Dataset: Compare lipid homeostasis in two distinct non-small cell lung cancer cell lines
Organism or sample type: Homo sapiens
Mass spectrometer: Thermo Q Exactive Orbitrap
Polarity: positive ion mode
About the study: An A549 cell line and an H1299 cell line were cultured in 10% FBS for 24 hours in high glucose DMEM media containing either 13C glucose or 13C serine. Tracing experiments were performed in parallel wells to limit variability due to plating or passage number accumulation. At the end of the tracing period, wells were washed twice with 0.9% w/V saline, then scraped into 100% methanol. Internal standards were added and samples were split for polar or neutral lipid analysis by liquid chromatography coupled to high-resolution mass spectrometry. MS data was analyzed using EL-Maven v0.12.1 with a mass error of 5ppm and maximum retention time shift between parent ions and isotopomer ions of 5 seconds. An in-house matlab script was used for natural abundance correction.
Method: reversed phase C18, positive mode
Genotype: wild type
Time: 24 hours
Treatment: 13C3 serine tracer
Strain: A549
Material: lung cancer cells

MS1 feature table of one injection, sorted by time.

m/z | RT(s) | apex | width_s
424.3626 | 412 | 1.0e6 | 6
407.3361 | 412 | 6.5e5 | 5
596.3553 | 412 | 2.5e5 | 6
341.3044 | 412 | 2.5e5 | 8
327.2710 | 412 | 2.5e5 | 109
287.2366 | 413 | 1.7e6 | 7
327.2290 | 413 | 9.7e5 | 7
583.3237 | 413 | 8.1e5 | 5
454.2921 | 413 | 6.9e5 | 6
482.4046 | 413 | 5.2e5 | 20
313.2732 | 413 | 4.6e5 | 6
250.2138 | 413 | 4.0e5 | 6
623.3161 | 413 | 3.9e5 | 5
351.2288 | 413 | 3.7e5 | 5
476.2741 | 413 | 3.1e5 | 6
523.3719 | 413 | 2.4e5 | 6
580.3605 | 414 | 9.7e5 | 6
509.3294 | 414 | 2.4e5 | 6
634.3689 | 414 | 2.2e5 | 7
594.3761 | 415 | 1.8e6 | 8
421.3394 | 415 | 6.9e5 | 7
491.2917 | 415 | 4.0e5 | 6
648.3844 | 415 | 3.7e5 | 8
296.2944 | 415 | 3.1e5 | 6
497.3812 | 415 | 2.0e5 | 46
399.3576 | 416 | 7.7e5 | 7
284.3307 | 416 | 5.5e5 | 14
352.2451 | 416 | 1.3e6 | 6
570.3549 | 416 | 9.3e5 | 7
389.3117 | 416 | 3.7e5 | 6
306.2398 | 416 | 3.5e5 | 6
368.2192 | 416 | 3.2e5 | 5
350.2295 | 416 | 3.1e5 | 5
526.3131 | 416 | 2.6e5 | 9
504.3078 | 417 | 6.1e5 | 7
529.3240 | 417 | 3.3e5 | 8
405.3333 | 417 | 3.1e5 | 7
592.3370 | 417 | 2.9e5 | 7
526.2901 | 417 | 2.0e5 | 7
608.3914 | 418 | 2.0e6 | 9
